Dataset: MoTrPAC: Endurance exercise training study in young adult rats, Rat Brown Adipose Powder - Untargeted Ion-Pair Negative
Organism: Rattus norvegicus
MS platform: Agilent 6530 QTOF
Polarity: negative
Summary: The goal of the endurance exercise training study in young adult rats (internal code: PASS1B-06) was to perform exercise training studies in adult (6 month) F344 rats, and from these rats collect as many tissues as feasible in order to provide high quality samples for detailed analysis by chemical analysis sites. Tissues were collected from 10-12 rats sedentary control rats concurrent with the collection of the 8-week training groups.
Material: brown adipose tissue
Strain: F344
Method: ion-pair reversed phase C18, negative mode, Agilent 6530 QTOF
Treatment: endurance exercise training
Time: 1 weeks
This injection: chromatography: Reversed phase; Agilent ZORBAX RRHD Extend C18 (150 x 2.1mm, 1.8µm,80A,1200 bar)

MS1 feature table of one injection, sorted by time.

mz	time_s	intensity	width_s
651.079	953	2.5e3	25
596.356	953	2.4e3	8
382.131	953	2.1e3	9
715.416	954	7.8e3	6
250.145	954	4.9e3	5
558.448	954	3.5e3	5
800.392	954	2.1e3	5
821.034	954	1.9e3	23
316.921	955	5.6e3	25
1054.351	955	5.0e3	6
744.288	956	7.5e3	4
829.266	956	6.2e3	4
914.243	956	4.9e3	5
387.252	956	4.8e3	5
390.226	956	4.7e3	5
999.220	956	3.8e3	5
1169.175	956	3.1e3	5
1084.197	956	3.1e3	5
571.355	956	2.6e3	4
905.197	957	9.3e3	4
990.174	957	9.1e3	4
1075.152	957	5.6e3	4
1160.131	957	4.5e3	4
486.380	957	4.4e3	7
489.357	957	3.3e3	8
970.669	957	2.8e3	5
961.626	958	7.1e3	4
983.608	958	4.4e3	4
647.290	958	3.0e3	5
1173.628	959	6.6e3	4
415.307	959	5.2e3	5
543.306	959	3.9e3	6
1075.714	959	3.8e3	6
828.612	959	3.0e3	5
644.318	959	2.1e3	5
835.547	960	5.4e3	6
143.992	960	4.9e3	11
562.357	960	4.1e3	7
610.405	960	2.4e3	6
568.362	961	7.8e3	5
1190.718	961	5.4e3	5
437.267	961	4.8e3	7
749.358	961	3.9e3	8
500.263	961	3.9e3	9
834.532	961	3.9e3	13
746.384	961	3.7e3	7
1187.743	961	3.6e3	4
558.331	961	3.2e3	8
355.264	962	6.6e3	5
848.547	962	2.7e3	12
523.329	962	2.6e3	6
752.332	963	4.2e3	9
293.249	963	2.5e3	4
434.170	963	2.3e3	7
391.252	963	2.2e3	5
863.574	964	9.8e3	5
506.325	964	5.1e3	5
1056.818	964	3.6e3	4
945.577	964	3.5e3	5
419.241	965	9.8e3	7
615.458	965	8.2e3	5
437.144	965	7.0e3	7
425.188	965	5.7e3	6
618.433	965	5.2e3	5
811.677	965	3.9e3	5
630.388	965	2.5e3	5
942.601	965	2.3e3	4
923.864	965	2.1e3	7
549.343	966	3.6e3	6
504.218	966	2.5e3	6
507.191	966	2.1e3	7
611.368	967	7.8e3	6
612.354	967	4.0e3	6
608.394	967	3.4e3	6
1051.516	967	2.7e3	12
559.471	970	4.5e3	5
537.489	971	5.1e3	7
732.453	971	2.5e3	8
669.459	971	2.0e3	8
416.242	972	9.4e3	5
413.268	972	6.5e3	6
854.628	972	3.3e3	5
889.586	972	2.5e3	6
717.505	972	2.0e3	4
667.490	973	8.4e3	5
445.255	973	8.4e3	6
670.463	973	6.9e3	6
451.204	973	6.1e3	7
611.543	973	4.5e3	7
889.723	973	4.3e3	5
533.207	973	2.8e3	6
530.233	973	2.2e3	7
886.608	973	2.2e3	7
463.160	974	9.0e3	7
460.185	974	2.3e3	7
495.313	975	2.1e3	7
596.393	976	5.5e3	7
684.346	976	3.0e3	6
854.303	977	2.4e3	6
527.310	977	2.0e3	6
634.270	978	8.1e3	5
719.248	978	7.7e3	5
804.223	978	5.5e3	6
889.202	978	4.6e3	7
974.180	978	4.1e3	6
1144.135	978	2.8e3	6
546.317	978	2.5e3	7
495.302	978	2.0e3	40
1059.158	979	2.8e3	7
354.226	981	2.3e3	5
231.944	982	7.2e3	84
569.356	982	4.2e3	6
623.350	984	9.6e3	6
1038.019	984	3.9e3	74
492.319	984	3.6e3	12
391.291	984	2.6e3	9
443.247	985	3.9e3	7
390.312	985	3.0e3	46
506.243	985	2.5e3	6
444.316	986	2.3e3	6
939.277	986	2.0e3	6
769.324	986	1.9e3	5
392.242	987	4.7e3	6
389.268	987	4.6e3	6
386.328	987	3.6e3	6
684.345	987	2.6e3	7
854.301	987	2.2e3	8
1166.696	988	9.4e3	80
467.287	988	3.8e3	8
494.327	988	2.9e3	27
357.280	989	2.7e3	8
495.140	989	2.2e3	84
399.323	989	2.1e3	39
1122.996	990	2.9e3	82
861.504	990	2.0e3	5
1039.232	990	1.9e3	39
851.540	991	7.3e3	34
848.563	991	2.7e3	11
351.252	992	3.1e3	5
354.226	992	2.8e3	6
417.323	992	2.0e3	6
580.117	994	2.3e3	40
748.485	996	2.7e3	10
716.457	996	2.0e3	11
459.329	998	4.5e3	6
571.371	998	4.0e3	7
572.313	1000	3.2e3	9
545.283	1003	2.2e3	31
884.614	1006	2.2e3	16
415.324	1007	3.0e3	8
544.281	1008	5.8e3	44
333.280	1008	4.4e3	7
721.314	1010	7.0e3	6
806.291	1010	5.8e3	6
976.247	1010	4.1e3	6
1146.199	1010	3.5e3	6
1061.224	1010	3.4e3	5
633.362	1010	2.2e3	6
891.269	1011	5.4e3	6
847.569	1013	4.1e3	9
369.301	1014	2.4e3	6
793.533	1014	2.3e3	17
613.384	1015	5.2e3	8
610.409	1015	3.1e3	8
662.353	1015	3.0e3	6
494.329	1015	2.5e3	15
844.578	1015	2.1e3	16
577.375	1016	8.9e3	6
484.278	1016	3.5e3	9
626.549	1020	2.3e3	37
923.507	1022	3.9e3	6
983.816	1022	2.8e3	8
465.176	1023	8.2e3	7
463.289	1023	5.4e3	6
613.559	1023	4.8e3	8
1190.446	1023	3.8e3	60
359.296	1023	2.8e3	5
532.248	1023	2.5e3	9
447.270	1024	9.6e3	8
671.521	1024	7.3e3	5
453.220	1024	5.5e3	8
895.770	1024	4.2e3	5
674.495	1024	3.6e3	6
1029.874	1024	3.1e3	9
1011.858	1025	3.3e3	13
462.201	1025	2.3e3	8
535.223	1025	2.2e3	6
615.534	1028	4.1e3	7
572.311	1028	4.0e3	9
593.552	1029	3.6e3	6
832.572	1030	2.7e3	14
641.554	1030	2.4e3	6
833.544	1030	2.3e3	14
605.406	1030	2.1e3	5
473.286	1030	2.0e3	6
619.567	1030	1.9e3	5
876.539	1030	1.9e3	34
977.912	1031	7.5e3	7
848.526	1031	4.7e3	45
836.551	1031	3.1e3	20
668.402	1031	2.6e3	5
476.262	1031	2.2e3	6
803.613	1034	2.0e3	21
835.545	1035	5.8e3	28
860.599	1036	2.1e3	8
409.311	1037	8.2e3	6
446.331	1037	3.4e3	5
945.491	1037	2.5e3	6
684.397	1038	5.7e3	6
373.311	1038	2.4e3	7
706.379	1038	2.0e3	6
463.290	1039	8.1e3	6
606.380	1039	4.4e3	6
621.400	1039	4.1e3	7
1016.605	1039	2.5e3	36
877.555	1039	2.2e3	39
781.563	1040	2.3e3	19
746.615	1041	3.3e3	26
848.574	1041	2.2e3	23
743.644	1041	2.0e3	26
884.617	1042	8.7e3	32
472.348	1042	5.1e3	6
747.568	1042	2.2e3	38
653.599	1042	2.1e3	25
738.516	1045	2.7e3	26
494.330	1045	2.4e3	13
840.575	1046	3.0e3	34
879.574	1047	4.4e3	10
803.618	1047	2.4e3	12
598.516	1047	2.2e3	12
335.295	1048	4.1e3	5
794.579	1048	2.7e3	17
751.546	1048	2.3e3	55
